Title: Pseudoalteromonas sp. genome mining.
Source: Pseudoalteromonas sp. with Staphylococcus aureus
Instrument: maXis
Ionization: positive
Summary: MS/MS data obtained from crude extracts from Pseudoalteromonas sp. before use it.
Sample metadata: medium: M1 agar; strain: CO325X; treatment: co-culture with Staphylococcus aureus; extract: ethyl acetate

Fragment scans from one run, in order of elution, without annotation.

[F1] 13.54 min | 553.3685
Peak m/z	Height
550.6263	100
551.3981	67
551.6216	37
223.0561	36
550.4272	33
285.0122	27
429.2855	26
372.1706	25
355.0880	24
225.0540	22
147.1116	21
173.0781	21
303.1320	20
511.2384	20
96.0795	20
447.2904	19
427.3028	19
504.2640	19
171.1426	19
503.3388	18
536.4470	18
389.2343	18
493.2718	17
226.0358	17
229.0396	17
269.2015	17
296.1483	17
133.0830	17
189.1485	17
512.3849	17
509.4034	17

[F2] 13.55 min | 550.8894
Peak m/z	Height
549.3610	100
549.2699	71
161.1349	51
429.2741	46
371.0975	46
487.8547	45
211.0406	44
139.1134	42
163.1443	42
268.1268	42
155.1749	41
203.1191	41
340.2537	39
430.2957	39
197.1520	38
173.1529	37
285.0109	34
145.0904	34
141.0316	33
179.1331	32
151.1090	31
266.9933	31
504.3011	31
479.2111	30
237.2195	30

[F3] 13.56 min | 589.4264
Peak m/z	Height
335.2143	100
195.1002	68
587.4364	59
587.5435	44
317.2066	40
259.2102	27
209.1112	25
274.1412	24
149.0922	24
307.1657	23
115.1135	23
121.0962	22
354.2664	22
150.1330	21
336.2148	21
585.4368	21
587.3779	20
467.2950	20
499.2069	19
301.2826	19
454.3555	19
520.3101	19
160.0587	18
587.6104	18
233.0802	17
558.4551	17
586.4471	17
309.1906	17

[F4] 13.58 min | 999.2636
Peak m/z	Height
355.0679	100
356.0668	41
371.0973	37
357.0730	33
372.1004	30
429.0833	27
299.0580	25
223.0627	25
285.0037	23
445.1191	22
430.0871	21
281.0490	18
342.0124	18
341.0107	15
359.0283	13
431.0833	13
446.1143	12
373.1026	12
149.0450	11
301.0590	11
173.1527	10
447.1089	9
286.9966	8
225.0414	8
503.1133	8
358.0648	7
297.0790	7
360.0185	7
343.0097	7
221.0861	6
415.0264	6
167.0509	6
182.1212	6
427.2746	6
298.0908	6
282.0558	5

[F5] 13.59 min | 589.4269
Peak m/z	Height
335.2184	100
587.5456	46
195.0997	27
336.2171	22
587.3904	22
158.0596	22
586.0453	22
209.1086	21
177.0874	21
530.5328	21
204.1179	20
322.2930	20
563.3927	20
247.9424	19
586.7131	18
587.4625	18
339.2434	17
573.4849	17
531.3824	16
181.1457	15
317.2006	15
205.0860	15
240.2238	15
310.3267	15
399.2721	14
312.1814	14
317.2261	14
529.3709	14
202.1808	14
474.3307	14
586.2422	14
523.3995	14
574.4860	14

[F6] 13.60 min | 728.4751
Peak m/z	Height
685.4349	100
686.4349	38
117.0912	29
215.1448	15
687.4363	13
186.1193	12
725.5602	10
726.3590	9
291.2054	8
725.8256	7
197.0801	7
467.2973	7
505.3390	7
672.4680	6
726.4975	6
389.2478	6
726.5375	6
147.1027	6
175.1262	6
415.2614	6
672.3967	5
146.0962	5
172.0828	5
725.3711	5
725.1499	5
726.8577	5
502.3785	5
679.4504	5
690.4088	5
390.2563	5
611.4245	5
525.8680	5
720.4400	5
181.1177	5
498.2716	5
708.4763	5

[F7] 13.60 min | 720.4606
Peak m/z	Height
101.0562	100
663.4485	70
607.3910	61
718.7368	57
717.9689	54
718.4777	53
615.4542	45
707.4531	44
352.2357	42
683.4022	41
117.0868	39
131.0693	38
254.1864	38
707.2214	38
718.8094	37
447.3004	36
543.9991	34
687.4102	34
648.4186	33
214.1204	31
380.2400	31
582.0170	31
551.3287	30
185.1355	30
718.1619	30
718.5482	30
203.1256	29
207.1258	29
699.1191	29
216.1308	28
699.7845	28
223.0540	28
125.1297	27
513.0294	27
563.3678	27
133.0870	27

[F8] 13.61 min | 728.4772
Peak m/z	Height
685.4366	100
686.4392	69
233.1750	39
175.1313	32
687.4423	29
186.1266	23
726.4707	22
255.1494	22
725.4932	18
389.2473	18
215.1399	18
203.1265	16
291.2152	16
726.3696	16
679.4536	15
621.4268	14
726.1639	14
286.2075	12
725.5871	12
99.0613	12
288.1852	12
505.3338	12
380.7741	12
717.9887	12
554.8831	11
202.1267	11
267.1650	11
409.2807	11
381.2547	11
429.2815	11

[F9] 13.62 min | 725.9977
Peak m/z	Height
685.4322	100
175.1320	42
233.1727	37
686.4412	28
117.0899	24
447.2861	20
389.2489	19
215.1455	19
291.2173	17
679.4613	16
723.4030	15
723.7445	15
438.2853	13
687.3927	12
553.8654	11
641.0820	11
651.4268	10
699.4819	10
255.1577	10
545.3845	10
513.6825	10
227.1351	10
313.1980	9
707.4683	9
469.3318	9
453.3643	9
665.4553	9
108.0848	9
331.2185	9
707.9462	9
117.0489	8
273.1459	8

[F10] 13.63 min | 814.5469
Peak m/z	Height
177.1090	100
811.5080	85
173.1532	45
467.3059	45
235.1594	42
812.5898	34
291.2095	34
231.1947	32
525.8589	31
133.0822	29
186.1198	29
175.1315	28
812.5362	28
487.3289	25
158.0984	24
187.1143	21
245.1578	21
155.0974	20
680.4620	20
564.3569	19
777.3171	19
258.1438	19
447.3103	18
459.8192	18
685.9395	18
204.1476	18
293.1986	18
496.8253	18
257.1379	18
178.1016	17
755.4870	17
173.1171	17
695.3433	17
333.1808	17

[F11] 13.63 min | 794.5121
Peak m/z	Height
133.0839	100
197.0825	51
191.1283	50
249.1661	36
233.1676	30
255.1545	27
358.8968	26
194.1201	26
445.2851	26
375.1993	24
192.1255	23
109.0730	22
151.1158	22
387.2407	21
190.1149	21
199.0864	21
380.2497	21
622.4175	20
398.2703	20
493.4057	19
302.2010	18
467.3066	18
737.5046	18
175.1272	18
265.1411	18
389.2603	18
221.1222	18
784.5460	18
790.5875	17
135.0999	17
772.9888	17
791.5740	17
143.1003	17
117.0845	17
210.0107	17
516.3063	17

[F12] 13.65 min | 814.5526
Peak m/z	Height
177.1107	100
235.1565	52
187.1126	47
158.0919	38
173.1542	37
293.2021	37
233.1782	34
812.5901	34
175.1362	31
133.0823	26
117.0884	24
777.3140	24
185.1366	24
512.9892	23
811.5094	23
351.2231	22
665.3760	21
813.0355	21
236.1512	20
482.9793	19
737.5106	19
812.5080	19
147.1022	18
439.7892	18
429.2888	18
313.2103	17
467.3276	17
570.3596	17
289.2322	16
607.3889	16
109.0725	16
546.7251	16
211.1528	15
296.2612	15
622.4086	15
277.2133	15
